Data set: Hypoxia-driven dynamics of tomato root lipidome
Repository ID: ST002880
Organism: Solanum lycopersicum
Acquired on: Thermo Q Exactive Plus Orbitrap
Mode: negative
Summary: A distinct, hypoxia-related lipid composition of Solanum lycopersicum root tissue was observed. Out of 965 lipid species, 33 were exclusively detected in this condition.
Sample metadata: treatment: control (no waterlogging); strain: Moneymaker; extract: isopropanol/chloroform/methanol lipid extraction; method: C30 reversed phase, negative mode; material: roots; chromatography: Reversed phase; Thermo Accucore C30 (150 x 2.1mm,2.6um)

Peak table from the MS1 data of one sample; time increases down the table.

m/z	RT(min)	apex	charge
256.9063	25.09	8.1e4	-
118.9229	25.12	6.9e5	-
136.8905	25.12	5.9e5	-
212.8492	25.12	3.9e5	-
135.8936	25.12	2.3e5	-
208.8484	25.12	2.0e5	-
180.8587	25.12	1.2e5	-
132.8990	25.12	1.1e5	-
150.8885	25.12	1.1e5	-
201.8584	25.12	8.6e4	-
216.8534	25.15	4.3e5	-
721.4638	25.15	3.8e5	2
696.6519	25.15	1.5e5	1
217.8536	25.15	8.9e4	-
195.9915	25.15	8.2e4	-
752.6778	25.17	3.9e5	1
911.6992	25.17	1.2e5	1
724.6467	25.25	8.2e4	-
859.6674	25.28	7.4e5	1
239.0596	25.28	5.6e5	-
313.0788	25.28	3.4e5	-
165.0400	25.28	3.1e5	-
223.0281	25.28	1.6e5	-
881.6236	25.28	1.3e5	-
285.0654	25.28	7.9e4	-
133.9224	25.33	6.1e5	-
114.9327	25.33	6.0e5	-
101.9323	25.33	4.8e5	-
130.9278	25.33	2.9e5	-
113.0232	25.33	2.1e5	-
160.9901	25.33	1.2e5	-
214.9089	25.33	9.6e4	-
115.9597	25.33	9.3e4	-
289.8664	25.33	9.0e4	-
113.9249	25.36	7.6e5	-
100.9245	25.36	4.4e5	-
808.6659	25.36	2.1e5	-
210.9160	25.36	1.9e5	-
706.6358	25.36	9.8e4	-
973.7486	25.39	2.4e5	1
131.9144	25.39	2.1e5	-
583.1366	25.39	1.4e5	-
808.6133	25.39	1.4e5	-
102.9306	25.39	1.3e5	-
115.8782	25.39	8.8e4	-
160.8877	25.39	8.7e4	-
407.1689	25.42	2.6e5	-
176.9125	25.42	1.5e5	-
134.9206	25.42	1.5e5	-
334.8548	25.42	1.4e5	-
439.0517	25.42	1.3e5	-
145.9256	25.42	1.1e5	-
112.9977	25.42	8.3e4	-
537.5255	25.44	1.1e5	-
999.7640	25.44	1.0e5	-
115.9151	25.44	8.7e4	-
644.1811	25.44	8.4e4	1
115.9406	25.44	7.9e4	-
842.6648	25.47	1.6e5	-
146.9225	25.50	3.9e5	-
170.8324	25.50	3.0e5	-
271.0162	25.50	1.8e5	-
172.8292	25.50	1.6e5	-
294.9504	25.50	1.3e5	-
162.0245	25.50	1.2e5	-
280.8985	25.52	2.5e5	1
168.8353	25.52	1.9e5	-
246.8524	25.52	1.5e5	-
260.9164	25.52	1.1e5	-
326.0627	25.55	7.4e5	-
197.9626	25.55	1.7e5	-
180.9723	25.55	1.7e5	-
250.8471	25.55	1.0e5	-
944.7320	25.55	9.3e4	-
286.8655	25.55	8.8e4	-
241.8564	25.55	8.7e4	-
183.8972	25.55	8.6e4	-
327.0548	25.58	4.3e5	-
868.6802	25.58	2.3e5	-
248.8494	25.58	1.8e5	-
287.8663	25.58	1.5e5	-
692.6550	25.58	1.3e5	-
319.8727	25.58	9.1e4	-
911.6979	25.58	9.0e4	-
251.8853	25.58	8.7e4	-
551.1990	25.60	4.5e5	1
597.1889	25.60	3.3e5	-
899.6987	25.60	1.9e5	1
643.1788	25.60	1.3e5	-
873.6831	25.63	3.4e5	1
259.9007	25.66	1.2e5	-
115.9606	25.66	8.0e4	-
136.8904	25.69	8.7e5	-
239.0595	25.69	5.1e5	-
216.8533	25.69	4.1e5	-
722.4715	25.69	3.9e5	2
135.8936	25.69	3.4e5	-
165.0399	25.69	3.4e5	-
313.0787	25.69	3.3e5	-
223.0280	25.69	1.9e5	-
